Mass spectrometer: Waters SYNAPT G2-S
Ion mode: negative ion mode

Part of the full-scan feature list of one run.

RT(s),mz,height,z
694,339.184,1.4e3,-
694,599.377,1.4e3,-
694,677.020,1.4e3,-
694,492.360,1.3e3,-
694,569.335,9.7e2,-
694,775.071,8.6e2,-
694,695.542,7.5e2,-
694,789.291,6.8e2,-
694,621.358,5.9e2,-
694,527.288,5.7e2,-
694,557.452,5.2e2,-
694,536.217,4.5e2,-
694,709.524,4.2e2,-
695,679.014,1.7e3,-
695,987.785,1.3e3,-
695,545.323,1.1e3,1
695,338.004,9.7e2,-
695,658.219,9.5e2,1
695,391.235,9.3e2,-
695,277.147,7.4e2,-
695,187.007,6.3e2,-
695,479.324,6.0e2,-
695,355.198,5.8e2,-
695,366.035,4.2e2,-
696,873.699,1.5e3,-
696,415.321,1.4e3,-
696,369.241,8.3e2,-
696,213.056,7.7e2,-
696,290.062,6.3e2,-
696,559.305,6.0e2,-
696,320.997,5.8e2,-
696,421.280,5.5e2,-
696,377.234,4.9e2,-
697,681.530,5.8e2,-
697,355.285,4.8e2,-
698,379.268,1.7e3,-
698,682.507,1.4e3,-
698,465.321,8.8e2,-
698,569.313,8.4e2,-
698,444.303,8.0e2,-
698,295.175,7.2e2,-
698,511.288,5.2e2,-
698,291.162,4.5e2,-
698,517.261,4.0e2,-
699,341.141,1.9e3,-
699,224.028,1.0e3,-
699,476.202,9.2e2,-
699,481.283,8.9e2,-
699,409.262,7.3e2,-
699,410.245,7.2e2,-
699,282.028,7.1e2,-
699,225.026,6.7e2,-
699,361.165,5.5e2,-
699,382.232,5.0e2,-
699,383.212,4.7e2,-
699,706.497,4.4e2,-
699,795.591,4.2e2,-
699,168.008,4.0e2,-
700,263.132,8.3e2,-
700,297.047,8.3e2,-
700,493.354,7.2e2,-
700,875.702,6.8e2,-
700,450.316,5.0e2,-
700,333.132,4.7e2,-
700,648.530,4.6e2,-
700,145.051,4.3e2,-
701,288.991,1.8e3,-
701,988.786,1.1e3,-
701,309.189,8.7e2,-
701,481.425,5.7e2,-
701,557.361,4.1e2,-
701,249.037,4.0e2,-
702,379.274,1.4e3,-
702,525.302,1.4e3,-
702,909.675,1.2e3,-
702,340.204,6.7e2,-
702,705.500,6.5e2,-
702,446.220,5.9e2,-
702,167.033,4.7e2,-
702,298.069,4.7e2,-
702,263.051,4.5e2,-
703,607.343,1.6e3,-
703,569.367,9.3e2,-
703,647.531,9.0e2,-
703,267.154,5.7e2,-
703,159.103,4.9e2,-
703,215.129,4.8e2,-
703,285.269,4.4e2,-
703,453.269,4.1e2,-
705,693.535,1.3e3,-
705,450.971,5.7e2,-
705,600.382,5.5e2,-
705,507.099,5.4e2,-
705,286.992,5.0e2,-
705,433.317,4.9e2,-
705,290.987,4.1e2,-
706,303.233,1.1e3,-
706,941.779,9.1e2,-
706,911.676,8.9e2,-
706,238.038,8.7e2,-
